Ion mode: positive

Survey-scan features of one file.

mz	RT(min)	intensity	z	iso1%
110.020	3.64	1.1e1	-	-
155.002	3.65	1.7e1	-	-
115.968	3.65	1.7e1	-	-
117.938	3.66	8.1e0	-	-
100.513	3.67	8.1e0	-	-
112.960	3.68	1.3e1	-	-
102.095	3.69	2.1e1	-	-
436.189	3.69	1.9e1	-	-
773.209	3.70	3.0e1	-	-
111.985	3.70	2.2e1	-	-
743.198	3.71	1.4e1	-	-
102.016	3.73	8.1e0	-	-
158.004	3.74	1.8e1	-	-
111.020	3.75	2.6e1	-	-
159.960	3.75	7.1e0	-	-
114.973	3.75	1.4e1	-	-
100.508	3.75	1.2e1	-	-
169.977	3.75	7.4e0	-	-
201.012	3.76	1.0e1	-	-
102.092	3.78	2.0e1	-	-
924.643	3.79	1.7e1	2	88
1214.212	3.80	5.1e1	1	98
607.610	3.80	4.6e1	2	118
603.145	3.80	4.5e1	-	-
597.153	3.80	3.3e1	-	-
681.082	3.80	3.2e1	1	38
338.052	3.80	8.1e0	-	-
635.082	3.81	3.8e1	-	-
318.043	3.81	2.4e1	-	-
338.554	3.81	2.3e1	2	52
406.172	3.81	2.0e1	-	-
110.020	3.81	1.2e1	-	-
1183.279	3.81	1.1e1	-	-
339.560	3.81	1.0e1	-	-
620.108	3.81	7.1e0	-	-
634.561	3.83	1.3e1	-	-
159.971	3.83	8.1e0	-	-
676.096	3.84	1.8e1	-	-
155.001	3.84	1.6e1	-	-
171.996	3.85	8.1e0	-	-
128.953	3.86	3.9e1	-	-
100.508	3.86	1.1e1	-	-
139.987	3.87	8.4e0	-	-
169.985	3.88	9.1e0	-	-
186.958	3.89	2.8e1	-	-
201.002	3.89	9.1e0	-	-
177.061	3.91	1.4e1	-	-
117.933	3.91	7.0e0	-	-
545.041	3.92	3.8e1	-	-
614.919	3.92	2.3e1	-	-
664.584	3.92	1.7e1	-	-
1053.310	3.92	8.1e0	-	-
448.104	3.93	2.0e1	-	-
668.081	3.93	1.9e1	-	-
618.778	3.93	8.1e0	-	-
615.173	3.94	5.3e1	-	-
333.039	3.94	2.5e1	-	-
612.445	3.94	2.2e1	-	-
1278.225	3.94	1.9e1	-	-
451.119	3.94	1.1e1	-	-
139.024	3.94	8.1e0	-	-
143.957	3.95	7.1e0	-	-
112.959	3.96	1.3e1	-	-
158.010	3.97	1.7e1	-	-
142.958	3.97	6.1e0	-	-
422.162	3.98	1.7e1	-	-
177.052	3.98	9.1e0	-	-
100.510	4.00	7.0e0	-	-
355.065	4.01	4.5e1	-	-
111.021	4.01	3.0e1	-	-
145.922	4.01	6.5e0	-	-
142.958	4.01	6.1e0	-	-
142.971	4.02	7.1e0	-	-
102.092	4.03	1.9e1	-	-
653.311	4.03	1.1e1	-	-
112.017	4.03	1.2e1	-	-
115.968	4.04	1.5e1	-	-
592.116	4.05	2.8e1	-	-
665.082	4.06	4.7e1	-	-
1182.226	4.06	4.4e1	1	100
591.608	4.06	3.1e1	-	-
310.046	4.06	1.9e1	-	-
593.622	4.06	1.0e1	-	-
587.143	4.07	4.5e1	-	-
595.172	4.07	4.3e1	-	-
1152.313	4.07	1.2e1	-	-
957.146	4.08	5.3e1	-	-
478.568	4.08	2.7e1	-	-
331.554	4.09	1.2e1	-	-
620.069	4.09	1.1e1	-	-
115.963	4.09	6.6e0	-	-
330.555	4.11	1.3e1	-	-
465.112	4.12	1.7e1	-	-
1066.170	4.12	1.6e1	-	-
186.961	4.13	2.5e1	-	-
806.195	4.14	1.0e1	-	-
130.970	4.15	4.4e1	-	-
610.286	4.15	1.0e1	-	-
110.019	4.17	1.5e1	-	-
159.971	4.17	9.5e0	-	-
199.062	4.19	8.1e0	-	-
117.933	4.19	9.2e0	-	-
111.020	4.20	3.8e1	-	-
143.956	4.20	1.0e1	-	-
186.957	4.21	2.7e1	-	-
177.057	4.21	1.6e1	-	-
567.171	4.22	3.9e1	-	-
597.183	4.22	3.6e1	-	-
182.990	4.22	1.7e1	-	-
459.277	4.22	8.0e0	-	-
117.963	4.24	9.2e0	-	-
130.967	4.26	5.1e1	-	-
618.145	4.27	1.5e1	-	-
633.118	4.28	3.0e1	-	-
435.113	4.28	1.7e1	-	-
529.050	4.29	3.6e1	-	-
739.082	4.29	1.1e1	-	-
651.093	4.30	5.0e1	-	-
325.044	4.30	2.4e1	-	-
1837.466	4.30	2.2e1	-	-
647.085	4.30	1.4e1	-	-
326.058	4.30	1.1e1	-	-
610.160	4.31	6.1e0	-	-
112.019	4.32	2.0e1	-	-
142.965	4.32	6.1e0	-	-
158.003	4.33	1.3e1	-	-
102.093	4.34	2.3e1	-	-
114.971	4.34	1.2e1	-	-
100.507	4.34	8.1e0	-	-
111.984	4.35	1.4e1	-	-
145.933	4.35	1.0e1	-	-
186.959	4.35	3.0e1	-	-
110.018	4.36	1.4e1	-	-
201.018	4.36	7.1e0	-	-
159.965	4.37	8.1e0	-	-
179.073	4.38	5.2e1	-	-
105.035	4.38	3.1e1	-	-
426.029	4.38	1.5e1	-	-
756.200	4.39	1.8e1	-	-
611.175	4.39	1.4e1	-	-
841.126	4.41	3.5e1	-	-
724.109	4.41	1.5e1	-	-
560.057	4.41	1.1e1	-	-
624.172	4.42	5.4e1	-	-
819.203	4.42	4.3e1	-	-
657.175	4.42	2.3e1	-	-
177.056	4.42	8.1e0	-	-
579.170	4.44	3.9e1	-	-
117.937	4.44	6.4e0	-	-
110.020	4.46	1.5e1	-	-
139.990	4.46	8.1e0	-	-
100.509	4.47	1.3e1	-	-
114.971	4.49	1.0e1	-	-
201.003	4.51	9.1e0	-	-
140.999	4.51	6.1e0	-	-
186.960	4.52	3.2e1	-	-
777.089	4.52	3.1e1	-	-
610.153	4.52	8.1e0	-	-
579.180	4.53	2.8e1	-	-
115.966	4.53	1.7e1	-	-
185.989	4.54	9.1e0	-	-
711.161	4.56	1.7e1	-	-
110.020	4.57	1.3e1	-	-
811.114	4.57	1.5e1	-	-
760.209	4.58	2.8e1	-	-
819.203	4.59	2.4e1	-	-
117.936	4.59	1.1e1	-	-
112.956	4.59	9.1e0	-	-
577.151	4.61	1.2e1	-	-
107.070	4.61	1.2e1	-	-
236.935	4.63	7.1e0	-	-
640.174	4.63	3.9e1	-	-
111.522	4.63	8.8e0	-	-
595.175	4.64	2.7e1	-	-
111.987	4.64	1.9e1	-	-
323.133	4.65	4.6e1	-	-
701.165	4.65	4.1e1	-	-
422.020	4.65	8.1e0	-	-
609.211	4.66	1.6e1	-	-
186.961	4.68	3.7e1	-	-
149.042	4.68	6.1e0	-	-
139.029	4.69	1.0e1	-	-
182.985	4.70	1.5e1	-	-
117.937	4.70	8.9e0	-	-
625.196	4.73	1.4e1	-	-
159.969	4.74	1.2e1	-	-
139.992	4.74	7.5e0	-	-
110.017	4.76	1.5e1	-	-
112.017	4.76	1.5e1	-	-
480.109	4.77	1.7e1	-	-
114.973	4.77	1.3e1	-	-
115.971	4.77	1.3e1	-	-
110.020	4.78	1.6e1	-	-
100.510	4.78	1.1e1	-	-
114.969	4.78	8.1e0	-	-
186.960	4.79	3.8e1	-	-
155.004	4.79	2.2e1	-	-
111.985	4.79	2.1e1	-	-
154.997	4.79	2.0e1	-	-
115.964	4.80	1.2e1	-	-
